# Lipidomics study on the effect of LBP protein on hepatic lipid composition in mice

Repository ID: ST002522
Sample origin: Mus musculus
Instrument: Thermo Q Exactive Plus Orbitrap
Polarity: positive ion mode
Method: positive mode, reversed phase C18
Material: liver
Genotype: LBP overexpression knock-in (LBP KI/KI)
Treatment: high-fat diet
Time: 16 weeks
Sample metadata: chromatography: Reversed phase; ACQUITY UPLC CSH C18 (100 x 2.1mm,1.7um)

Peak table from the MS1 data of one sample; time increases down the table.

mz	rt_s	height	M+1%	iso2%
366.1997	510	7.6e4	-	-
764.5261	512	2.0e6	46	-
786.5064	512	3.4e5	52	-
808.4876	512	1.4e5	-	-
882.5945	512	7.6e4	-	-
339.2907	513	8.4e5	20	-
792.5791	513	6.1e5	46	-
797.5344	513	3.4e5	-	-
858.5890	513	3.1e5	52	-
775.5518	513	2.8e5	40	-
819.5165	513	1.7e5	-	-
776.5220	513	1.2e5	-	-
794.5731	514	1.0e6	49	15
738.5104	514	3.7e5	-	-
236.1685	516	8.1e4	-	-
778.5389	517	1.8e6	44	-
834.5775	517	1.3e6	50	13
839.5317	517	3.8e5	51	-
371.2809	517	7.7e4	-	-
872.7725	519	4.6e5	-	-
898.7891	519	2.3e5	71	-
924.8021	519	1.5e5	-	-
922.7873	519	1.5e5	-	-
786.6032	519	8.9e4	-	-
744.5568	520	2.2e6	49	-
766.5393	520	4.7e5	-	-
327.0094	520	1.7e5	-	-
422.7632	521	1.2e6	36	-
890.5249	521	1.2e6	60	-
948.5020	521	9.2e5	-	-
865.6206	521	7.3e5	-	-
913.5296	521	6.6e5	-	-
906.4993	521	6.6e5	-	-
864.6276	521	4.0e5	-	-
255.2328	521	3.7e5	-	-
1231.3379	523	2.4e6	205	-
817.5612	523	2.0e6	119	-
1624.1264	523	1.6e6	-	-
825.5438	523	1.3e6	115	-
850.6106	523	1.2e6	41	-
1624.6262	523	1.2e6	-	-
1270.3082	523	1.0e6	-	-
1634.6191	523	9.4e5	-	-
886.5141	523	7.4e5	46	-
207.1355	523	6.4e5	-	-
207.1409	523	5.5e5	-	-
253.2169	523	5.4e5	-	-
958.5125	523	5.4e5	-	-
429.3748	523	3.4e5	-	-
265.2171	523	3.1e5	-	-
301.5493	524	1.0e6	-	-
926.5227	524	9.5e5	62	-
301.5393	524	8.7e5	-	-
269.2121	524	8.7e5	-	-
806.9898	524	8.2e5	-	-
859.5413	524	6.8e5	144	-
300.1454	524	4.3e5	-	-
227.1287	524	4.1e5	-	-
834.5311	524	3.6e5	-	-
928.5923	525	1.5e6	48	-
770.5725	525	1.4e6	64	-
651.5388	525	8.9e5	61	-
740.5264	525	8.6e5	-	-
267.1963	525	6.7e5	-	-
964.5292	525	6.1e5	-	-
949.5070	525	4.0e5	-	-
282.2516	525	3.1e5	-	-
392.2890	528	2.9e5	-	-
462.1485	528	1.6e5	-	-
370.3562	529	1.7e6	-	-
870.5434	529	1.4e6	52	23
922.5582	529	1.3e6	55	-
208.1435	529	1.1e6	-	-
208.1498	529	6.5e5	-	-
208.3945	529	6.2e5	-	-
1638.1472	529	6.0e5	-	-
208.4004	529	3.5e5	-	-
327.0090	529	2.0e5	-	-
339.3464	529	1.2e5	-	-
741.5316	531	8.9e5	56	-
790.5380	531	4.5e5	-	-
787.5307	531	3.5e5	-	-
816.5434	531	3.2e5	-	-
728.5230	531	3.0e5	-	-
235.2064	531	2.7e5	-	-
311.2589	531	2.6e5	-	-
861.5346	531	2.3e5	-	-
447.3489	531	2.1e5	-	-
237.2220	531	2.0e5	-	-
810.5301	531	2.0e5	-	-
488.3964	531	2.0e5	-	-
219.1752	531	1.7e5	-	-
526.4335	531	1.2e5	-	-
307.1912	531	1.1e5	-	-
270.2152	531	9.8e4	-	-
299.2227	531	9.7e4	-	-
225.2219	531	9.5e4	-	-
540.5378	531	9.3e4	-	-
793.5523	532	9.6e5	-	-
812.5479	532	4.2e5	52	-
803.5034	532	2.6e5	-	-
905.7607	532	2.2e5	-	-
855.5229	532	2.2e5	-	-
546.4898	532	1.9e5	-	-
783.5195	532	1.8e5	-	-
518.4076	532	1.8e5	-	-
269.2483	532	1.6e5	-	-
267.2327	532	1.6e5	-	-
217.1958	532	1.4e5	-	-
328.3219	532	1.3e5	-	-
759.2256	532	1.2e5	-	-
362.2910	532	1.2e5	-	-
271.1910	532	1.1e5	-	-
243.0203	532	9.9e4	-	-
371.2806	532	9.0e4	-	-
752.5267	533	6.2e5	-	-
662.5038	533	1.8e5	-	-
464.3755	533	1.4e5	-	-
209.1393	533	1.3e5	-	-
858.5290	535	2.0e6	60	15
900.8036	535	1.6e6	58	-
848.7735	535	1.5e6	56	-
850.7879	535	1.5e6	57	-
872.7731	535	1.4e6	55	-
792.5566	535	1.1e6	-	-
898.7882	535	8.1e5	64	-
846.7581	535	5.2e5	62	-
926.8191	535	5.0e5	-	-
922.7882	535	4.7e5	-	-
862.6272	535	4.3e5	-	-
930.8503	535	4.3e5	59	-
288.9229	535	3.9e5	-	-
928.8342	535	3.8e5	60	-
824.7738	535	3.8e5	83	-
896.7734	535	3.7e5	-	-
924.8032	535	3.5e5	93	-
714.5101	535	2.6e5	-	-
874.4939	535	2.4e5	-	-
358.3690	535	2.0e5	-	-
209.1335	535	2.0e5	-	-
613.1857	535	1.6e5	-	-
210.1345	535	1.2e5	-	-
357.3012	535	1.2e5	-	-
221.1543	535	9.9e4	-	-
259.1550	535	9.9e4	-	-
331.2851	535	8.1e4	-	-
904.8343	536	1.6e6	46	-
881.7591	536	1.1e6	63	26
880.5110	536	8.0e5	69	-
879.7449	536	7.3e5	82	-
577.5212	536	4.9e5	-	-
907.7754	536	3.2e5	-	-
786.6022	536	2.9e5	-	-
226.9522	536	2.8e5	-	-
853.7295	536	2.7e5	44	-
877.7299	536	2.6e5	-	-
220.9354	536	2.2e5	-	-
855.7439	536	2.0e5	-	-
304.8957	536	1.4e5	-	-
223.1701	536	1.4e5	-	-
496.3420	536	1.3e5	-	-
482.4072	536	1.3e5	-	-
329.2333	536	1.3e5	-	-
610.5439	536	1.2e5	-	-
239.2014	536	1.0e5	-	-
858.5990	539	1.2e6	54	-
279.0943	539	2.7e5	-	-
256.2643	539	2.2e5	-	-
805.0559	540	1.4e6	-	-
1514.1219	542	1.8e6	-	-
771.5743	542	9.1e5	-	-
841.6211	542	7.1e5	-	-
782.1945	543	1.9e6	-	-
793.5627	543	1.8e6	93	-
932.6254	543	1.6e6	39	-
341.3061	543	1.4e6	-	-
226.1450	543	1.1e6	-	-
783.1764	543	1.1e6	-	-
301.5419	544	2.4e6	-	-
826.6102	544	2.3e6	52	-
1691.1076	544	9.4e5	-	-
925.5154	544	8.7e5	-	-
866.5267	544	6.3e5	-	-
1588.1294	545	6.0e5	-	-
1572.1048	546	9.6e5	-	-
217.1079	546	6.1e5	-	-
202.1435	548	2.4e6	-	-
202.1494	548	1.6e6	-	-
202.3943	548	1.2e6	-	-
817.5613	548	1.0e6	121	-
202.4004	548	7.8e5	-	-
809.5018	548	7.6e5	-	-
873.5444	548	4.2e5	-	-
898.5585	549	1.9e6	-	-
828.5533	549	5.1e5	-	-
771.5165	552	7.0e5	-	-
806.0625	552	6.7e5	-	-
766.5625	553	2.4e6	34	-
1566.1502	553	1.6e6	-	-
817.6228	553	9.0e5	-	-
